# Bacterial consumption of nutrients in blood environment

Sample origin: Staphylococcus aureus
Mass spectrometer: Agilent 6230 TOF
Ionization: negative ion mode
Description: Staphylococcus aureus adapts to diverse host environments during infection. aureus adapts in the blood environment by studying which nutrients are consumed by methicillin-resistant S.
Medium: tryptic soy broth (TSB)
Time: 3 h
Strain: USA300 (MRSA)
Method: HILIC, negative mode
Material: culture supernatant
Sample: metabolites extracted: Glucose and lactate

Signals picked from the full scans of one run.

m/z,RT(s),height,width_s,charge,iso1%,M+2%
499.204,95,3.5e5,5,1,26,-
373.022,95,2.7e5,5,-,-,-
295.051,95,2.3e5,5,-,-,-
146.044,95,1.9e5,6,1,8,-
540.266,95,1.1e5,5,-,-,-
374.155,95,9.8e4,4,-,-,-
297.049,95,9.7e4,4,-,-,-
440.118,95,9.4e4,5,1,27,-
362.146,95,9.0e4,4,-,-,-
427.182,95,7.9e4,6,-,-,-
365.104,95,6.8e4,5,-,-,-
213.007,95,6.6e4,11,-,-,-
424.147,95,6.3e4,4,-,-,-
341.047,96,1.2e6,5,1,14,12
135.970,96,3.1e5,15,-,-,-
155.010,96,3.1e5,6,1,5,33
149.044,96,2.0e5,8,1,6,-
454.122,96,1.7e5,7,-,-,-
468.137,96,1.2e5,5,-,-,-
182.021,96,8.4e4,5,-,-,-
244.023,96,7.8e4,5,-,-,-
463.161,96,7.7e4,5,1,32,42
522.191,96,7.6e4,7,-,-,-
239.983,96,6.4e4,15,-,-,-
237.984,97,6.0e5,16,-,-,-
426.102,97,3.4e5,5,-,-,-
597.180,97,2.8e5,5,1,26,-
525.162,97,2.1e5,6,1,25,9
348.132,97,1.7e5,6,1,18,38
410.132,97,1.6e5,6,1,19,-
541.153,97,1.1e5,7,-,-,-
247.023,97,9.2e4,7,-,-,-
423.057,97,8.9e4,4,-,-,-
307.006,98,8.0e5,7,1,8,-
322.974,98,3.2e5,6,1,9,12
210.913,98,2.8e5,6,-,-,-
136.882,98,2.6e5,5,-,-,-
210.957,98,8.8e4,9,-,-,-
135.893,98,7.8e4,16,-,-,-
508.113,98,6.3e4,4,-,-,-
194.945,99,6.7e5,7,-,-,-
292.922,99,4.8e5,5,-,-,-
412.087,99,7.8e4,8,-,-,-
78.959,99,7.6e4,12,-,-,-
412.881,99,5.4e4,6,-,-,-
132.945,100,6.7e5,10,-,-,-
557.132,100,3.0e5,6,1,23,12
134.939,100,2.7e5,10,-,-,-
453.031,100,1.3e5,6,-,-,-
261.064,100,7.4e4,11,-,-,-
539.202,100,6.6e4,8,-,-,-
355.054,101,7.3e5,7,1,12,-
341.039,101,4.9e5,6,1,12,-
439.016,101,8.6e4,7,-,-,-
263.015,101,7.8e4,9,-,-,-
396.115,101,7.2e4,11,-,-,-
357.006,101,6.5e4,6,-,-,-
134.891,102,7.5e5,11,-,-,-
371.023,102,1.4e5,7,1,15,-
453.094,102,9.5e4,7,-,-,-
686.175,102,7.3e4,8,1,29,15
484.098,102,7.2e4,7,-,-,-
440.140,102,6.7e4,5,-,-,-
467.115,102,6.5e4,7,-,-,-
459.155,102,6.1e4,9,-,-,-
477.210,103,7.6e4,7,-,-,-
442.097,103,6.2e4,5,-,-,-
257.077,104,1.0e6,8,1,12,3
61.988,104,3.7e5,14,-,-,-
501.147,104,2.9e5,5,1,24,-
487.131,104,1.7e5,5,1,24,-
313.018,104,1.5e5,4,-,-,-
515.162,104,1.1e5,7,-,-,-
243.061,105,1.3e6,7,1,12,2
165.039,105,2.1e5,8,1,8,-
378.143,105,1.6e5,7,-,-,-
588.198,105,1.2e5,8,1,29,-
267.073,105,1.0e5,6,1,11,36
291.097,105,9.9e4,4,-,-,-
345.102,105,7.8e4,5,-,-,-
572.220,105,7.6e4,6,1,29,-
463.194,105,7.0e4,8,1,39,-
586.234,105,6.8e4,7,1,30,-
231.097,105,6.1e4,6,-,-,-
80.974,106,6.5e6,16,1,1,35
334.116,106,3.3e5,6,1,20,35
386.118,106,6.4e4,9,-,-,-
235.048,107,2.1e6,6,1,10,36
199.071,107,1.0e6,6,1,10,-
955.972,107,9.5e5,27,1,20,35
364.127,107,8.9e5,7,1,24,38
170.832,107,8.5e5,4,-,-,-
399.151,107,8.0e5,5,1,20,-
379.135,107,7.2e5,6,1,20,-
168.835,107,5.3e5,4,-,-,-
359.118,107,2.7e5,6,1,16,-
197.806,107,1.7e5,7,-,-,-
169.833,107,1.3e5,10,-,-,-
195.809,107,1.3e5,7,-,-,-
528.230,107,1.2e5,5,-,-,-
171.831,107,1.1e5,7,-,-,-
92.927,107,1.0e5,7,-,-,-
167.835,107,8.9e4,9,-,-,-
199.804,107,8.6e4,6,-,-,-
253.058,107,8.0e4,6,-,-,-
498.219,107,7.0e4,5,-,-,-
94.924,107,7.0e4,6,-,-,-
602.210,107,6.0e4,4,-,-,-
134.865,108,1.8e6,7,-,-,-
132.867,108,1.6e6,8,-,-,-
179.055,108,1.5e6,6,1,7,1
136.862,108,6.6e5,6,-,-,-
215.032,108,2.7e5,6,1,9,35
279.147,108,1.9e5,3,-,-,-
320.100,108,1.1e5,5,1,18,34
328.149,108,9.2e4,7,-,-,-
138.859,108,9.1e4,7,-,-,-
305.018,109,3.0e5,3,-,-,-
94.980,109,6.1e4,3,-,-,-
424.137,109,5.6e4,4,-,-,-
402.994,110,9.3e5,4,1,11,5
225.006,110,4.7e5,3,-,-,-
297.048,110,4.5e5,5,1,10,-
634.175,110,1.7e5,4,1,27,-
500.971,110,1.6e5,3,-,-,-
322.983,110,1.5e5,3,-,-,-
549.087,110,1.3e5,4,-,-,-
813.254,110,1.2e5,4,1,36,-
405.069,110,7.7e4,4,-,-,-
563.101,110,7.3e4,4,-,-,-
900.287,110,5.9e4,4,-,-,-
535.108,110,5.7e4,3,-,-,-
1080.355,110,5.4e4,3,-,-,-
395.025,111,3.0e5,5,-,-,-
341.038,111,1.8e5,4,-,-,-
263.016,111,6.1e4,7,-,-,-
277.032,112,6.4e5,9,1,8,6
144.922,112,3.2e5,11,1,14,5
426.124,112,3.1e5,6,1,18,-
524.102,112,1.6e5,7,-,-,-
774.330,112,1.0e5,12,1,45,13
872.307,113,2.5e5,9,1,42,14
307.006,113,2.4e5,11,1,8,-
375.009,113,8.4e4,8,-,-,-
112.936,114,3.1e5,14,-,-,-
327.059,116,6.0e5,9,1,11,3
425.036,116,4.9e5,10,-,-,-
229.081,116,1.0e5,9,1,13,-
196.893,116,8.3e4,13,1,13,-
293.020,117,3.5e5,6,-,-,-
453.197,117,1.5e5,9,1,26,5
412.105,117,7.0e4,7,-,-,-
671.135,117,5.4e4,10,-,-,-
456.101,117,5.4e4,10,-,-,-
551.176,118,1.5e6,10,1,26,6
700.171,118,8.8e4,16,-,-,-
907.404,118,5.9e4,7,1,47,15
769.110,119,1.4e5,12,1,25,7
649.152,120,2.8e5,12,1,25,7
210.913,120,1.7e5,18,-,-,-
313.043,121,3.7e5,14,1,12,3
867.087,121,7.7e4,15,1,27,12
411.020,123,5.4e5,14,1,10,4
508.997,126,6.6e4,13,-,-,-
412.881,133,2.5e5,42,-,-,-
510.858,133,1.9e5,34,1,1,-
512.823,133,1.1e5,25,1,8,10
421.004,133,1.0e5,34,1,12,4
610.799,133,9.6e4,23,1,7,9
452.105,135,8.9e4,14,-,-,-
96.969,136,1.1e6,79,-,-,-
690.214,136,1.0e5,10,1,28,7
592.237,137,1.3e5,10,1,29,6
591.146,142,1.3e5,11,1,22,6
493.169,143,1.9e5,11,1,23,5
390.899,146,1.1e6,35,-,-,-
488.876,146,1.2e5,31,-,-,-
917.401,146,5.8e4,15,1,47,16
292.922,147,8.9e6,41,1,1,3
819.424,149,6.0e4,15,-,-,-
728.793,151,8.0e4,26,1,6,7
753.233,152,1.9e5,19,1,34,9
194.945,155,5.8e6,42,1,0,2
277.032,155,2.8e6,13,1,8,2
78.959,155,2.6e5,46,-,-,-
225.060,155,2.4e5,16,1,9,-
176.934,155,1.5e5,42,-,-,-
630.817,155,1.1e5,20,-,-,-
414.091,155,9.2e4,14,1,20,6
314.904,155,7.9e4,20,-,-,-
396.991,155,7.1e4,12,1,8,-
532.840,155,6.6e4,26,-,-,-
638.207,157,8.9e4,10,1,36,10
215.031,158,6.6e5,10,1,7,33
340.054,158,2.0e5,12,1,13,4
614.206,158,2.0e5,11,1,27,7
438.031,158,1.7e5,13,-,-,-
685.243,159,8.6e4,10,1,32,10
307.006,160,8.5e4,13,1,9,-
209.029,160,6.0e4,41,1,9,-
354.069,161,5.8e5,18,1,14,3
452.047,161,4.3e5,14,1,13,-
400.075,161,5.8e4,18,-,-,-
196.893,162,1.2e5,18,-,-,-
483.112,165,1.6e5,22,-,-,-
210.913,165,5.4e4,14,-,-,-
144.922,166,5.1e5,83,1,15,4
132.935,166,2.9e5,44,-,-,-
693.249,167,1.6e5,16,1,33,9
134.939,167,9.2e4,22,-,-,-
425.108,167,8.4e4,14,1,20,8
142.974,168,5.5e5,48,-,-,-
112.936,168,3.6e5,38,-,-,-
134.864,169,1.3e5,16,-,-,-
210.961,169,8.7e4,44,-,-,-
595.272,170,5.5e4,12,1,38,-
237.983,171,6.4e5,111,1,11,11
191.018,171,5.1e5,48,1,7,-
135.970,171,4.0e5,50,-,-,-
292.069,171,1.6e5,12,-,-,-
256.092,171,1.2e5,21,1,14,-
132.867,171,1.2e5,37,-,-,-
294.067,171,5.7e4,13,-,-,-
982.990,173,7.2e4,132,-,-,-
80.974,178,2.9e6,44,-,-,-
82.972,178,9.4e5,45,-,-,-
217.044,178,2.2e5,15,1,8,31
667.233,178,6.9e4,16,1,32,13
569.257,181,7.8e4,17,1,31,-
442.016,184,1.3e5,17,1,15,5
344.040,187,1.3e5,21,1,15,-
61.988,193,4.2e5,125,-,-,-
136.890,193,1.9e5,39,-,-,-
363.106,193,1.8e5,17,1,18,-
411.106,193,7.0e4,12,-,-,-
134.893,196,5.6e5,40,1,12,-
265.131,196,1.4e5,18,1,15,34
217.030,196,1.3e5,14,1,9,-
365.103,196,7.4e4,17,-,-,-
349.092,196,6.4e4,19,-,-,-
250.058,197,6.5e4,12,-,-,-
293.063,200,6.6e4,9,1,15,37
601.215,201,6.0e4,23,1,33,-
537.061,203,5.9e4,22,1,18,-
440.088,206,5.6e4,22,-,-,-
439.085,209,4.0e5,21,-,-,-
781.200,211,1.2e5,15,1,30,11
580.101,211,5.7e4,18,-,-,-
719.201,212,5.2e5,15,1,27,41
387.113,212,5.0e5,18,1,15,-
455.100,212,2.1e5,22,1,18,6
683.224,212,1.9e5,13,1,28,18
478.086,212,8.7e4,18,-,-,-
751.211,212,6.0e4,13,1,30,11
377.085,215,2.7e6,23,1,14,35
777.159,215,5.6e4,17,1,29,67
445.072,215,5.5e4,24,1,18,41
404.104,220,2.8e5,24,1,15,-
132.924,220,1.6e5,44,-,-,-
381.096,224,6.9e4,23,-,-,-
261.054,225,5.4e4,16,1,18,66
523.251,231,1.1e6,20,1,28,-
545.281,237,1.3e5,11,1,31,-
539.138,240,6.5e4,14,1,23,38
385.138,241,7.8e4,11,-,-,-
215.031,244,1.0e6,24,1,8,35
225.060,244,5.9e4,19,-,-,-
242.049,246,1.3e5,29,1,10,-
304.089,246,1.1e5,12,-,-,-
277.069,247,4.1e5,12,1,11,35
265.131,250,5.8e5,40,1,14,36
461.216,250,2.6e5,21,1,24,36
229.154,250,1.9e5,42,-,-,-
364.196,250,1.6e5,44,1,20,-
425.241,250,1.1e5,23,1,28,-
410.184,250,9.5e4,42,1,27,-
329.091,250,6.4e4,11,-,-,-
552.266,250,5.8e4,47,-,-,-
339.096,251,2.7e5,13,1,19,36
197.998,251,9.7e4,12,1,9,38
162.022,252,6.1e4,11,-,-,-
525.248,253,6.3e5,45,1,28,37
350.183,253,1.8e5,48,1,19,-
372.211,253,8.4e4,51,1,22,-
389.123,253,6.6e4,36,-,-,-
489.270,253,6.2e4,36,1,31,-
370.151,253,5.6e4,53,-,-,-
480.151,254,6.1e4,33,1,28,-
343.147,256,1.2e5,32,-,-,-
323.104,257,1.2e5,12,-,-,-
603.263,261,6.2e4,31,-,-,-
377.085,262,2.6e6,14,1,14,35
404.104,262,4.3e5,14,1,15,5
455.101,262,3.8e5,14,1,17,4
387.114,262,3.0e5,13,1,18,-
719.200,262,1.9e5,9,1,29,42
325.117,264,5.5e4,6,-,-,-
601.245,265,1.1e5,16,-,-,-
487.303,266,6.4e4,10,-,-,-
295.105,269,1.8e5,50,-,-,-
251.115,269,1.6e5,38,1,13,35
293.112,269,1.2e5,45,-,-,-
380.193,269,1.1e5,51,-,-,-
453.193,269,1.1e5,36,-,-,-
215.138,269,8.1e4,32,-,-,-
435.235,269,6.6e4,55,-,-,-
329.133,269,6.3e4,22,-,-,-
271.084,269,5.5e4,39,-,-,-
293.048,270,1.3e5,50,-,-,-
391.101,272,1.4e6,13,1,16,36
469.116,272,3.3e5,13,1,18,5
418.119,272,2.1e5,12,1,17,20
401.132,272,1.6e5,14,-,-,-
356.135,273,1.4e5,36,-,-,-
615.260,273,8.4e4,12,1,32,13
402.125,278,9.8e4,5,1,27,-
302.071,279,1.1e5,8,-,-,-
91.003,281,4.8e6,83,1,3,-
373.122,281,1.6e5,31,-,-,-
337.170,281,7.1e4,28,-,-,-
236.022,281,5.9e4,8,-,-,-
364.169,282,1.0e5,19,-,-,-
681.177,284,7.3e4,12,1,30,-
362.100,285,2.7e5,16,1,19,34
440.120,285,5.5e4,16,1,25,-
401.112,289,6.1e4,19,-,-,-
203.081,289,5.8e4,4,-,-,-
259.128,291,4.0e6,31,1,13,-
326.125,291,1.4e5,23,-,-,-
457.262,291,6.2e4,31,-,-,-
322.153,292,2.9e6,11,1,16,34
286.176,292,9.6e5,7,1,16,2
425.272,292,5.0e5,6,1,25,5
336.168,292,4.3e5,32,-,-,-
201.123,292,4.0e5,15,-,-,-
376.198,292,2.9e5,20,1,22,-
461.242,292,2.0e5,19,1,26,-
340.222,292,1.8e5,7,1,21,-
349.171,292,1.8e5,19,-,-,-
448.228,292,1.6e5,7,1,33,-
445.222,292,1.5e5,27,1,25,39
380.199,292,1.5e5,5,-,-,-
330.190,292,1.4e5,6,-,-,-
164.070,292,1.4e5,6,1,11,-
338.165,292,1.4e5,32,1,20,-
300.190,292,1.4e5,7,1,20,-
315.116,292,1.3e5,20,-,-,-
243.169,292,1.3e5,6,1,17,-
409.242,292,1.1e5,13,1,32,-
485.260,292,1.1e5,10,1,33,-
394.165,292,1.0e5,41,1,26,-
414.181,292,9.2e4,40,-,-,-
488.297,292,8.3e4,14,-,-,-
454.212,292,8.1e4,28,-,-,-
200.047,292,7.8e4,6,-,-,-
263.996,292,7.0e4,6,1,22,-
712.456,292,6.8e4,13,1,40,-
342.238,292,6.5e4,6,-,-,-
257.067,292,6.5e4,36,-,-,-
328.184,292,6.5e4,6,-,-,-
627.404,292,6.3e4,15,1,37,-
582.273,292,5.4e4,21,1,38,48
421.214,292,5.3e4,24,-,-,-
400.168,293,4.5e5,18,1,22,-
237.098,293,3.5e5,31,1,13,31
378.210,293,2.4e5,5,-,-,-
422.178,293,1.7e5,6,-,-,-
279.145,293,1.4e5,6,-,-,-
573.359,293,1.3e5,17,-,-,-
269.108,293,8.4e4,23,-,-,-
357.159,293,7.3e4,6,-,-,-
345.126,293,6.8e4,25,-,-,-
444.194,293,5.5e4,41,-,-,-
539.265,294,1.5e5,9,1,31,29
268.103,294,6.5e4,6,-,-,-
579.322,296,5.5e4,6,-,-,-
429.237,297,1.6e5,6,-,-,-
545.282,297,1.5e5,4,-,-,-
261.130,297,1.3e5,15,-,-,-
471.280,297,1.1e5,4,-,-,-
546.308,297,1.1e5,20,1,28,47
406.195,297,8.6e4,4,-,-,-
297.103,297,8.4e4,14,-,-,-
396.168,297,7.3e4,5,1,30,-
552.281,297,6.9e4,14,-,-,-
299.111,297,6.6e4,6,-,-,-
408.185,297,5.6e4,11,-,-,-
574.356,297,5.4e4,18,-,-,-
343.147,298,3.0e5,6,-,-,-
344.183,298,2.6e5,20,-,-,-
459.315,298,2.4e5,6,1,25,-
410.185,298,6.7e4,11,-,-,-
776.454,298,5.5e4,6,1,48,-
265.130,299,9.5e5,5,-,-,-
229.154,299,9.3e5,5,1,14,-
525.247,299,4.8e5,6,1,30,39
134.865,299,2.3e5,6,-,-,-
132.866,299,2.1e5,6,-,-,-
489.267,299,2.1e5,4,-,-,-
516.338,299,2.0e5,5,1,28,-
